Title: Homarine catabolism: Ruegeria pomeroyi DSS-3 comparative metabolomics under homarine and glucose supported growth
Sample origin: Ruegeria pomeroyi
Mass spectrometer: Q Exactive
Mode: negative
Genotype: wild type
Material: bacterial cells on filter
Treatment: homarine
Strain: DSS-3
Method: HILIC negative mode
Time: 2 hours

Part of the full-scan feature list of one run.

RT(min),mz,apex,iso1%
20.97,143.0704,3.5e4,-
20.97,158.0715,3.1e4,-
20.99,148.9609,1.3e5,-
20.99,115.0138,5.5e4,-
20.99,128.0091,4.6e4,-
20.99,139.0139,4.0e4,-
20.99,115.0501,3.6e4,-
21.01,61.0358,1.2e5,-
21.01,237.1243,4.8e4,-
21.01,68.0241,4.1e4,-
21.02,156.9389,3.6e4,-
21.04,102.9875,5.2e4,-
21.04,61.0098,5.0e4,-
21.04,173.9567,4.1e4,-
21.05,96.9589,3.0e5,-
21.05,67.0289,1.1e5,-
21.05,85.0395,7.4e4,-
21.05,135.0189,5.4e4,-
21.05,61.0087,5.4e4,-
21.07,222.9146,8.1e4,-
21.08,61.1154,1.9e5,-
21.08,160.0619,1.1e5,-
21.08,76.0027,7.2e4,-
21.08,177.0411,7.0e4,-
21.08,226.8168,5.6e4,-
21.08,183.0670,5.0e4,-
21.08,230.1044,4.9e4,-
21.08,112.0028,4.3e4,-
21.08,123.9228,3.9e4,-
21.10,61.0262,4.8e4,-
21.12,61.0162,9.5e4,-
21.12,153.0296,4.4e4,-
21.13,214.0804,1.4e5,-
21.13,105.9347,3.2e4,-
21.15,283.6375,4.7e4,-
21.15,283.6297,3.8e4,-
21.16,132.9833,1.3e5,-
21.16,228.0697,4.9e4,-
21.16,226.8190,4.6e4,-
21.16,96.9837,3.6e4,-
21.19,73.0157,6.0e4,-
21.19,80.0106,5.0e4,-
21.19,190.0616,4.5e4,-
21.19,98.9656,3.6e4,-
21.21,147.0667,1.8e5,-
21.21,99.0076,4.3e4,-
21.21,144.9745,4.0e4,-
21.22,146.0714,1.4e5,-
21.22,61.0024,1.3e5,-
21.22,201.0776,1.2e5,-
21.22,94.0034,1.0e5,-
21.22,96.0555,9.6e4,-
21.22,225.0892,7.4e4,-
21.22,210.0781,7.3e4,-
21.22,142.0401,7.2e4,-
21.22,169.0511,5.5e4,-
21.22,203.0569,5.4e4,-
21.22,156.0559,5.0e4,-
21.22,162.0301,5.0e4,-
21.22,182.0564,4.8e4,-
21.22,156.0406,4.7e4,-
21.22,94.0398,4.1e4,-
21.22,123.9010,3.5e4,-
21.24,72.9919,7.1e4,-
21.24,206.9521,4.3e4,-
21.26,115.0753,2.8e5,-
21.26,226.0731,4.5e4,-
21.26,217.0727,4.2e4,-
21.29,140.9646,1.8e5,-
21.29,133.9841,4.6e4,-
21.30,108.0192,3.0e5,-
21.30,111.0552,2.4e5,-
21.30,216.0887,1.4e5,-
21.30,134.0714,1.1e5,-
21.30,137.0459,1.0e5,-
21.30,85.0395,9.2e4,-
21.30,135.0302,8.8e4,-
21.30,174.0777,7.3e4,-
21.30,188.0572,7.0e4,-
21.30,213.0894,6.8e4,-
21.30,84.0272,6.8e4,-
21.30,177.0410,6.8e4,-
21.30,232.0838,6.5e4,-
21.30,165.0408,6.1e4,-
21.30,219.0884,5.7e4,-
21.30,158.0715,5.6e4,-
21.30,196.0622,5.1e4,-
21.30,141.0659,5.0e4,-
21.30,95.0602,4.8e4,-
21.30,168.0771,4.8e4,-
21.30,85.0031,3.8e4,-
21.30,176.0571,3.4e4,-
21.32,214.0810,1.1e5,-
21.32,243.0998,4.2e4,-
21.33,185.0462,3.1e4,-
21.35,160.9092,7.2e4,-
21.35,61.0034,6.1e4,-
21.35,230.1046,4.0e4,-
21.35,143.0704,3.5e4,-
21.37,248.9732,4.4e4,-
